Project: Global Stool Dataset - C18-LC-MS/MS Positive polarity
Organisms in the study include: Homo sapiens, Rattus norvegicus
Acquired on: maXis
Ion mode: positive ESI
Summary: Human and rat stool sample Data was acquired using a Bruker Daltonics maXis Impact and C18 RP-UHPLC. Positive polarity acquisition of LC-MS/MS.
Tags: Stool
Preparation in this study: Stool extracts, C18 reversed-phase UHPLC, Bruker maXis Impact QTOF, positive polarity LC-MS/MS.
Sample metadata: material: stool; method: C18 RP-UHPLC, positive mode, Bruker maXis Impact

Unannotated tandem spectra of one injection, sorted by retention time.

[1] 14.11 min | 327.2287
116.9683/54
117.9601/76
128.9629/75
165.1164/56
177.8611/48
186.2215/82
189.0019/64
197.0968/54
212.8714/57
212.9004/58
215.8887/65
228.8952/68
233.9024/112
234.9007/51
243.8832/65
247.0255/58
256.8851/50
261.8972/80
285.1877/56
310.0639/52
325.2109/161
327.2292/999

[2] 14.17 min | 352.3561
92.0575/94
93.0692/93
109.0671/124
109.1032/133
125.1340/117
135.1134/93
135.9882/93
159.0632/87
159.1173/110
168.1853/103
181.1286/124
192.0754/91
207.1224/91
216.1231/98
271.2085/93
283.1745/93
305.1462/119
309.1784/112
316.2277/94
321.2135/169
325.9511/89
352.3543/999

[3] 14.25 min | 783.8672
144.0789/151
177.1751/149
245.1704/164
302.1967/147
313.1987/210
380.2467/173
389.2544/267
437.2771/142
438.3006/213
439.2964/169
447.2954/210
467.3039/182
467.8325/184
505.3408/226
554.4422/149
563.3823/195
591.4053/147
630.4243/188
641.4394/210
642.4121/140
778.9376/151
783.8719/999

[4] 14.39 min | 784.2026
84.8997/302
175.1393/495
228.8152/415
255.1580/325
291.2117/302
313.2001/320
380.2509/438
438.7871/448
467.3107/462
467.8076/641
489.2945/349
496.3327/527
496.8318/339
498.2919/320
525.3576/551
526.3749/320
555.3722/302
583.3953/316
604.4139/339
737.4940/650
774.1570/325
784.2079/999

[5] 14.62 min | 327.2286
115.9653/204
156.1015/73
158.9631/83
186.2183/106
196.8681/68
210.8830/192
215.8893/162
216.8909/143
217.8843/136
222.8748/109
228.8983/147
230.0184/77
230.8874/78
233.8993/123
234.8519/69
235.9012/93
243.8822/229
251.9096/106
251.9582/68
263.8919/80
325.2132/170
327.2296/999

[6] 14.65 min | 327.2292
115.9675/81
148.0355/81
186.2233/179
190.0206/79
192.8726/129
210.8842/178
215.8892/152
222.8676/138
223.1520/81
228.8968/94
230.8739/88
233.8999/110
234.9069/93
239.1453/72
240.8728/80
243.8836/75
245.8804/132
250.1475/80
256.8950/71
257.1602/70
325.2159/167
327.2284/999

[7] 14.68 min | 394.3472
132.9919/103
134.0919/106
158.9684/166
159.0010/131
164.9993/115
168.9961/101
173.0094/101
174.9889/143
176.9851/103
195.0737/104
205.1136/101
219.0057/103
238.0648/101
241.0808/110
249.0141/104
253.1496/104
303.2263/143
313.1769/110
333.9675/125
349.2355/171
380.3589/129
394.3460/999

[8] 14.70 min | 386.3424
91.0573/65
152.1412/55
178.1213/57
201.1333/55
219.0821/54
219.1400/68
226.1163/50
240.0439/66
254.9776/56
255.7590/60
275.1680/51
280.1627/56
283.0580/55
341.2094/52
342.1951/52
343.2208/115
349.1901/54
370.3807/51
371.3200/83
384.2794/101
384.4507/81
386.3419/999

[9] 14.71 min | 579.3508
118.9576/69
172.1163/72
174.0121/74
177.0538/121
236.9404/83
243.0900/89
281.2017/103
282.3462/65
316.6916/88
329.2365/114
366.1771/77
374.2507/71
383.1667/83
420.2512/81
434.9326/80
463.1075/75
494.2413/69
509.4654/71
511.1762/68
511.9539/100
534.4540/101
579.3524/999

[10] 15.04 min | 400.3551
116.0552/80
118.0746/44
126.9305/53
149.1340/53
162.9704/41
172.0379/42
172.1565/53
174.9861/46
211.1004/48
227.0407/46
247.0478/43
256.1753/45
284.2516/44
299.2206/47
310.9972/41
345.1934/62
352.1862/45
359.1173/46
384.3335/45
398.2833/44
398.3365/88
400.3569/999

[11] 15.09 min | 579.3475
158.9594/122
180.1482/125
182.9981/110
228.1005/140
233.1856/88
237.9662/88
241.0424/107
280.2056/146
287.1085/135
327.2338/116
417.1879/92
421.1966/95
433.3127/140
496.9931/105
505.1399/140
505.3454/103
545.0886/140
563.3521/97
575.4087/99
577.3708/110
577.4751/112
579.3475/999

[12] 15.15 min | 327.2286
115.9624/160
116.9723/117
158.9618/150
186.2191/141
202.8661/142
210.8871/240
215.8885/290
217.8844/169
220.8703/121
222.8676/145
229.8930/127
232.8635/115
234.8967/121
235.9005/307
236.8928/115
238.8795/159
243.8869/118
245.8764/238
251.9110/160
261.8952/135
325.2126/264
327.2308/999

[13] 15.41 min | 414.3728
99.0791/111
116.0557/240
117.0552/127
170.0618/102
172.1166/203
173.0901/125
173.1178/119
175.0333/107
189.0408/119
205.1189/129
212.9904/107
224.0822/119
250.9906/111
288.2211/104
319.3071/115
325.2216/149
327.2346/107
344.2154/156
369.2717/102
400.1672/104
411.3097/102
414.3719/999

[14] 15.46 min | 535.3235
140.0446/98
158.9683/104
162.0076/106
183.9783/111
199.0637/126
199.1731/102
203.9337/104
227.1277/122
251.1042/96
272.1165/96
274.8053/96
301.2115/100
319.8013/106
336.8009/100
339.1929/128
400.1000/115
401.3295/113
409.1843/126
410.8305/106
453.8122/100
489.8012/128
535.3235/999

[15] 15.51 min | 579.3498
111.0294/85
190.9176/80
227.1246/67
259.1171/78
261.1753/114
273.1371/94
275.9927/67
301.2183/87
311.0779/76
320.3097/112
325.2270/72
327.2215/82
345.2124/72
408.2519/74
413.2755/121
453.2172/85
481.1948/80
494.2498/94
538.3022/89
577.3799/80
577.4182/111
579.3546/999

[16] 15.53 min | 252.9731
98.9628/120
98.9862/145
115.9641/452
115.9846/122
117.9587/999
119.9569/81
120.9517/126
126.9686/122
133.9740/190
137.0847/102
152.0582/135
161.0224/83
161.1107/105
165.0709/102
167.0861/278
169.1019/124
212.1415/107
220.1188/122
231.0508/94
236.1027/85
238.1535/132
251.0854/147

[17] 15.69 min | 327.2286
115.9639/107
116.9725/75
158.9605/82
186.2256/154
192.8723/79
210.8846/129
212.8795/88
215.8914/93
216.8895/89
217.8830/75
222.8658/90
228.8940/116
230.8864/113
233.8985/240
234.9000/147
235.8943/107
240.8755/100
243.8896/118
245.8777/79
251.9085/84
325.2121/100
327.2303/999

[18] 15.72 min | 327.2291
115.9640/122
126.9685/113
186.2191/159
192.8729/110
199.0027/105
210.8866/197
215.8867/166
216.8976/137
220.8720/245
221.8742/105
222.8595/151
230.8929/157
232.8821/144
233.9003/413
235.8924/130
238.8794/246
240.8753/120
243.8866/321
256.8919/112
261.8976/148
325.2158/114
327.2310/999

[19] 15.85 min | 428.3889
112.0223/122
135.0882/84
148.0669/86
148.9778/87
153.0201/86
159.0133/116
179.0003/97
181.9778/121
198.9963/84
215.0581/86
229.0458/91
269.1896/86
281.1248/101
295.2113/159
300.2496/87
306.0709/124
315.1835/116
337.1895/86
384.1943/127
384.9583/124
426.2880/162
428.3878/999

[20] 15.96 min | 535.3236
109.1004/129
119.0876/137
151.1496/125
158.9606/208
170.0491/109
179.0161/122
180.8746/112
181.0484/114
196.0378/101
228.0930/125
243.0772/112
269.2253/116
318.7954/125
322.2262/103
336.8072/107
375.9401/112
427.8598/114
440.8592/101
499.8908/103
532.4515/112
533.3876/277
535.3230/999

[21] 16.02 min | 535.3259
156.0718/91
166.9221/107
167.0325/131
170.1062/100
221.0161/91
228.1031/97
229.9763/88
274.8018/97
293.9899/84
301.2044/97
301.2389/102
306.8154/93
342.0872/109
367.1130/95
371.0960/90
398.2411/88
408.7881/120
444.8038/84
489.3918/113
491.2492/100
532.2729/90
535.3209/999

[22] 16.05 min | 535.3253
162.9958/95
179.0641/100
227.1366/94
231.0688/120
329.2057/139
335.8149/90
336.8000/90
339.1598/95
354.3382/119
369.1306/102
397.0679/117
403.1472/92
414.1042/92
426.8000/142
427.7903/90
453.7866/99
465.3684/97
469.3562/104
520.5571/104
532.5269/92
533.4694/92
535.3214/999

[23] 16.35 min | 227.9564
98.9616/552
99.9694/149
100.9590/216
101.9644/476
115.9624/216
116.9720/704
117.9764/293
118.9664/999
119.9740/273
120.9651/268
121.9683/122
124.0883/229
126.9686/591
127.9700/220
128.9625/472
129.9670/303
134.9816/128
141.9856/181
143.9591/222
145.9561/216
161.9665/305
189.1080/190

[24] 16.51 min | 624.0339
331.9521/27
393.9691/43
413.9754/31
415.9709/24
455.9851/31
475.9914/35
477.9875/69
540.0046/123
541.0118/23
558.0170/53
622.0289/999
624.0305/32

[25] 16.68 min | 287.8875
71.0925/166
118.9378/194
128.8731/212
132.9723/220
156.8692/246
156.8884/380
159.1133/154
161.0056/210
162.8777/230
172.8619/424
174.9010/190
179.8813/160
180.8891/300
190.8715/999
191.8714/170
192.9078/312
202.8918/156
207.8836/190
208.8826/597
226.8946/378
248.9045/226
254.8912/184

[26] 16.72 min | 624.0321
331.9541/23
393.9697/35
413.9744/33
455.9859/27
475.9932/35
477.9893/57
540.0049/133
541.0085/28
558.0150/48
622.0291/999
624.0338/27

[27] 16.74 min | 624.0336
393.9667/52
413.9742/28
455.9847/43
475.9917/28
477.9881/68
540.0042/117
541.0042/25
558.0151/46
622.0290/999
624.0359/30

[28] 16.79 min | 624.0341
331.9525/24
393.9705/39
413.9757/30
415.9708/24
455.9860/36
475.9919/35
477.9890/70
540.0055/126
558.0168/54
622.0288/999
624.0316/22

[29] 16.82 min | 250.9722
105.9856/84
109.9677/84
115.9590/999
118.9248/82
133.9698/332
135.9927/81
136.9936/82
150.9589/84
164.9936/85
165.0396/114
177.8609/82
180.0172/82
180.9920/94
183.0022/94
188.9639/84
198.1080/85
201.8675/166
202.8747/85
202.9664/86
208.1272/100
226.9833/84
236.9336/82

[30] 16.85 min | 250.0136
112.9011/83
113.9643/203
114.9676/68
115.9595/999
116.9659/83
130.9273/73
131.9738/76
133.9692/352
135.8653/77
150.9638/73
152.9491/76
153.9926/74
161.1027/73
164.9987/95
177.9143/69
179.0212/80
184.0075/73
196.0044/75
207.0847/70
208.9223/76
213.8903/79
230.1507/73

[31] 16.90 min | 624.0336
331.9541/25
393.9699/43
415.9716/22
455.9872/28
475.9900/32
477.9889/57
540.0062/137
558.0144/48
622.0289/999
624.0314/29

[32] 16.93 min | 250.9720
91.0540/68
97.9720/69
97.9903/74
115.9607/999
117.9623/75
133.0167/64
133.9679/354
134.9709/109
137.9632/114
140.0019/76
144.9127/64
156.8946/65
157.0216/67
164.9959/137
167.9363/71
169.9115/84
181.1070/89
184.9299/68
189.1553/71
193.9752/85
213.9049/79
242.8755/69
